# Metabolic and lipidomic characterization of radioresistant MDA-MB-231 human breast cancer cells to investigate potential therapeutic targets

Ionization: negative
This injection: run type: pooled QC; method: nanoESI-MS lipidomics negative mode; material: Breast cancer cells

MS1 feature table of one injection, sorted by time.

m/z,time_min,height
834.2,1.26,2.3e3
593.0,1.26,2.2e3
810.6,1.26,2.2e3
805.3,1.26,2.2e3
1087.0,1.26,2.1e3
1062.7,1.26,2.1e3
1037.1,1.26,2.1e3
606.5,1.26,2.0e3
605.2,1.26,2.0e3
606.1,1.26,2.0e3
1064.5,1.26,2.0e3
1086.5,1.26,2.0e3
577.1,1.26,1.9e3
863.8,1.26,1.9e3
1086.1,1.26,1.9e3
1041.0,1.26,1.9e3
581.6,1.26,1.8e3
804.6,1.26,1.8e3
534.1,1.26,1.8e3
834.6,1.26,1.8e3
1060.6,1.26,1.8e3
556.4,1.26,1.8e3
1058.6,1.26,1.8e3
774.6,1.26,1.8e3
581.3,1.26,1.8e3
551.3,1.26,1.8e3
775.5,1.26,1.7e3
776.6,1.26,1.7e3
601.2,1.26,1.7e3
812.2,1.26,1.7e3
599.6,1.26,1.7e3
631.2,1.26,1.7e3
658.9,1.26,1.7e3
757.2,1.26,1.7e3
1089.1,1.26,1.7e3
549.4,1.26,1.7e3
1068.4,1.26,1.7e3
644.0,1.26,1.6e3
1062.0,1.26,1.6e3
551.6,1.26,1.6e3
552.1,1.26,1.6e3
582.8,1.26,4.3e3
835.5,1.26,3.5e3
861.6,1.26,2.5e3
1038.8,1.26,2.4e3
883.5,1.26,2.1e3
588.6,1.26,2.0e3
844.5,1.26,1.9e3
808.3,1.27,4.2e3
535.1,1.27,4.1e3
807.0,1.27,3.5e3
608.7,1.27,3.0e3
566.2,1.27,2.6e3
586.5,1.27,2.5e3
810.2,1.27,2.2e3
613.0,1.27,2.0e3
747.7,1.27,2.0e3
831.2,1.27,1.8e3
614.1,1.27,1.7e3
563.8,1.27,3.0e3
585.7,1.27,2.5e3
758.1,1.28,1.7e3
785.2,1.29,2.3e3
594.1,1.29,2.3e3
759.5,1.29,2.0e3
536.4,1.31,1.9e3
565.1,1.33,3.5e3
609.1,1.34,2.3e3
594.1,1.34,3.4e3
557.2,1.34,1.7e3
593.6,1.34,1.6e3
587.0,1.34,3.2e3
785.2,1.34,3.1e3
535.3,1.34,3.0e3
562.2,1.34,2.9e3
562.0,1.34,2.5e3
808.7,1.34,2.4e3
607.1,1.34,2.3e3
582.5,1.34,2.3e3
788.9,1.34,2.2e3
807.0,1.34,2.1e3
583.8,1.34,1.8e3
539.3,1.34,1.7e3
509.1,1.34,1.7e3
584.3,1.34,3.3e3
563.8,1.34,2.9e3
608.9,1.34,2.8e3
536.7,1.34,2.7e3
583.1,1.34,2.4e3
806.6,1.34,1.9e3
568.1,1.34,1.7e3
783.8,1.34,1.7e3
537.1,1.34,3.5e3
788.6,1.34,2.8e3
787.7,1.34,2.6e3
559.0,1.34,2.2e3
758.1,1.34,1.9e3
809.5,1.34,1.8e3
783.8,1.34,1.8e3
595.2,1.34,1.7e3
564.1,1.35,4.2e3
535.0,1.35,3.7e3
582.1,1.35,2.0e3
559.6,1.36,2.1e3
584.1,1.37,2.8e3
788.1,1.38,2.7e3
536.6,1.38,2.6e3
562.7,1.38,4.6e3
608.0,1.39,1.8e3
562.6,1.40,4.2e3
535.0,1.40,3.2e3
785.1,1.40,2.9e3
586.4,1.40,2.2e3
806.5,1.40,1.6e3
586.6,1.40,2.3e3
608.6,1.40,2.3e3
561.0,1.41,2.7e3
566.1,1.41,2.2e3
611.0,1.41,2.2e3
509.1,1.41,1.8e3
564.2,1.41,4.4e3
565.1,1.41,4.0e3
807.5,1.41,4.0e3
807.8,1.41,3.9e3
584.3,1.41,3.9e3
788.1,1.41,3.8e3
787.5,1.41,3.6e3
760.3,1.41,3.4e3
594.2,1.41,3.4e3
559.2,1.41,3.0e3
608.3,1.41,2.8e3
583.3,1.41,2.8e3
808.1,1.41,2.7e3
760.7,1.41,2.4e3
615.9,1.41,2.3e3
565.9,1.41,2.3e3
612.0,1.41,2.0e3
806.8,1.41,2.0e3
758.1,1.41,2.0e3
556.8,1.41,1.9e3
588.1,1.41,1.9e3
806.1,1.41,1.6e3
596.3,1.41,1.6e3
606.3,1.41,1.6e3
785.4,1.41,4.0e3
609.2,1.41,2.4e3
536.3,1.41,2.2e3
783.8,1.41,2.2e3
536.0,1.41,1.8e3
561.6,1.41,1.7e3
561.2,1.42,2.8e3
788.6,1.42,2.5e3
535.1,1.42,3.0e3
760.4,1.42,3.0e3
594.3,1.42,3.0e3
586.1,1.42,2.7e3
587.4,1.42,2.6e3
593.9,1.42,2.5e3
809.3,1.42,1.9e3
616.2,1.42,1.6e3
613.1,1.42,1.6e3
586.1,1.43,2.8e3
562.2,1.43,2.5e3
610.8,1.43,2.2e3
808.7,1.43,1.9e3
509.2,1.43,1.8e3
539.2,1.43,1.7e3
562.0,1.43,2.4e3
608.3,1.43,2.3e3
611.3,1.43,1.9e3
809.9,1.43,1.6e3
564.9,1.43,2.8e3
586.9,1.43,2.3e3
787.7,1.43,2.3e3
583.7,1.43,1.8e3
807.0,1.44,2.0e3
557.3,1.44,1.7e3
558.3,1.44,1.6e3
584.5,1.44,3.4e3
564.7,1.46,2.3e3
760.5,1.47,2.3e3
558.6,1.47,1.7e3
535.6,1.47,1.8e3
537.0,1.48,4.0e3
807.7,1.48,3.2e3
535.1,1.48,2.7e3
585.8,1.48,2.3e3
608.4,1.48,2.0e3
761.3,1.48,1.6e3
561.6,1.48,1.6e3
587.1,1.48,2.6e3
784.1,1.48,1.6e3
610.5,1.48,1.6e3
584.2,1.48,2.6e3
561.8,1.48,1.9e3
565.5,1.48,1.7e3
560.7,1.50,1.8e3
536.9,1.51,2.9e3
563.0,1.51,3.9e3
563.6,1.51,2.0e3
785.1,1.51,1.9e3
760.0,1.51,2.1e3
787.6,1.51,1.8e3
536.5,1.51,2.5e3
562.3,1.53,2.0e3
563.2,1.55,4.0e3
535.2,1.55,3.0e3
582.4,1.55,1.7e3
785.9,1.55,4.1e3
559.1,1.57,1.9e3
786.6,1.57,3.5e3
564.9,1.57,3.5e3
537.0,1.57,3.2e3
562.2,1.57,2.1e3
561.1,1.57,2.0e3
610.6,1.57,1.9e3
616.2,1.57,1.6e3
786.2,1.58,4.1e3
584.2,1.58,3.0e3
788.0,1.58,2.7e3
582.8,1.58,2.3e3
807.8,1.58,2.3e3
610.8,1.58,2.1e3
760.4,1.58,2.1e3
608.6,1.58,2.1e3
788.7,1.58,2.0e3
558.7,1.58,1.8e3
584.9,1.58,4.7e3
564.1,1.58,4.0e3
565.2,1.58,3.1e3
587.0,1.58,3.0e3
594.1,1.58,2.9e3
808.0,1.58,2.8e3
788.3,1.58,2.5e3
564.6,1.58,2.5e3
583.1,1.58,2.4e3
583.9,1.58,2.2e3
586.0,1.58,2.2e3
566.2,1.58,2.2e3
608.3,1.58,2.2e3
562.0,1.58,2.0e3
611.1,1.58,1.8e3
608.0,1.58,1.8e3
761.3,1.58,1.8e3
784.2,1.58,1.7e3
509.2,1.58,1.7e3
609.2,1.58,2.4e3
559.3,1.58,1.8e3
593.9,1.62,1.6e3
537.0,1.62,2.6e3
584.2,1.62,2.1e3
562.9,1.64,3.7e3
563.3,1.64,3.4e3
537.1,1.64,3.0e3
564.7,1.64,2.3e3
760.1,1.64,2.2e3
807.7,1.64,2.2e3
788.4,1.64,2.0e3
534.7,1.64,1.9e3
608.7,1.64,1.9e3
586.8,1.64,1.7e3
566.0,1.64,1.6e3
807.1,1.64,1.6e3
584.7,1.65,2.9e3
536.6,1.65,2.5e3
534.8,1.66,2.4e3
560.7,1.70,1.8e3
562.7,1.70,3.4e3
784.8,1.70,2.0e3
594.1,1.70,2.3e3
759.7,1.70,2.1e3
562.1,1.70,2.6e3
586.8,1.70,2.4e3
561.0,1.70,2.3e3
610.8,1.70,1.7e3
584.7,1.71,3.8e3
537.1,1.71,3.5e3
807.8,1.71,2.8e3
760.1,1.71,2.7e3
807.5,1.71,2.6e3
562.3,1.71,2.5e3
566.2,1.71,2.4e3
586.0,1.71,2.3e3
808.4,1.71,2.2e3
787.7,1.71,2.1e3
758.2,1.71,2.0e3
608.6,1.71,1.9e3
611.2,1.71,1.9e3
610.3,1.71,1.7e3
606.9,1.71,1.6e3
785.3,1.71,3.2e3
807.1,1.71,1.7e3
608.4,1.71,1.7e3
786.8,1.72,2.8e3
535.0,1.72,2.7e3
587.4,1.72,1.6e3
585.0,1.72,4.6e3
786.3,1.72,4.4e3
584.3,1.72,3.8e3
535.3,1.72,3.3e3
565.0,1.72,3.2e3
788.1,1.72,2.4e3
584.0,1.72,2.3e3
582.6,1.72,2.1e3
608.9,1.72,2.0e3
566.0,1.72,1.9e3
608.2,1.72,1.6e3
534.7,1.72,2.0e3
565.6,1.72,1.8e3
536.2,1.73,2.2e3
561.8,1.73,1.9e3
585.3,1.74,2.5e3
564.2,1.74,4.0e3
786.8,1.74,3.8e3
565.2,1.74,3.8e3
760.2,1.74,3.0e3
562.5,1.74,2.9e3
807.9,1.74,2.8e3
561.4,1.74,2.5e3
788.6,1.74,2.5e3
760.6,1.74,2.5e3
583.2,1.74,2.4e3
559.1,1.74,2.3e3
586.3,1.74,2.3e3
594.2,1.74,2.2e3
558.9,1.74,2.2e3
609.2,1.74,2.2e3
610.8,1.74,2.0e3
610.4,1.74,2.0e3
609.3,1.74,2.0e3
808.9,1.74,1.9e3
784.9,1.74,1.8e3
611.3,1.74,1.8e3
538.2,1.74,1.7e3
609.9,1.74,1.7e3
758.0,1.74,1.7e3
563.9,1.74,2.8e3
582.9,1.74,1.9e3
584.9,1.76,2.4e3
788.6,1.76,1.7e3
760.3,1.76,1.6e3
785.5,1.77,2.5e3
537.1,1.77,1.8e3
785.8,1.79,2.8e3
563.0,1.79,2.5e3
584.5,1.79,2.3e3
536.9,1.81,1.8e3
562.7,1.86,2.3e3
785.9,1.86,1.9e3
563.0,1.86,2.1e3
584.6,1.86,1.8e3
785.7,1.86,1.8e3
563.2,1.86,1.8e3
536.7,1.86,1.7e3
537.0,1.87,1.8e3
585.0,1.88,3.4e3
786.9,1.88,3.0e3
788.1,1.88,2.6e3
564.3,1.88,2.5e3
564.9,1.88,2.5e3
534.9,1.88,2.4e3
786.7,1.88,2.3e3
807.1,1.88,1.9e3
785.3,1.88,1.9e3
560.8,1.88,1.8e3
562.7,1.89,3.0e3
784.8,1.89,1.7e3
584.1,1.90,2.5e3
564.9,1.91,3.0e3
565.9,1.91,1.9e3
608.3,1.91,1.6e3
585.8,1.91,2.2e3
583.0,1.91,2.0e3
758.2,1.91,1.8e3
563.8,1.91,2.7e3
564.6,1.91,2.6e3
759.9,1.91,2.2e3
786.6,1.91,3.2e3
535.0,1.91,3.1e3
565.8,1.91,2.4e3
536.4,1.91,1.9e3
609.8,1.91,1.7e3
536.9,1.92,3.4e3
558.9,1.92,1.8e3
562.1,1.93,2.5e3
609.9,1.93,1.9e3
566.6,1.93,1.6e3
582.8,1.93,1.6e3
759.8,1.94,2.4e3
786.8,1.94,3.1e3
807.6,1.94,2.9e3
593.9,1.94,2.7e3
761.3,1.94,1.7e3
616.0,1.94,1.7e3
784.9,1.94,1.7e3
758.4,1.94,1.7e3
565.0,1.94,3.5e3
807.9,1.94,3.2e3
788.2,1.94,3.1e3
586.9,1.94,3.0e3
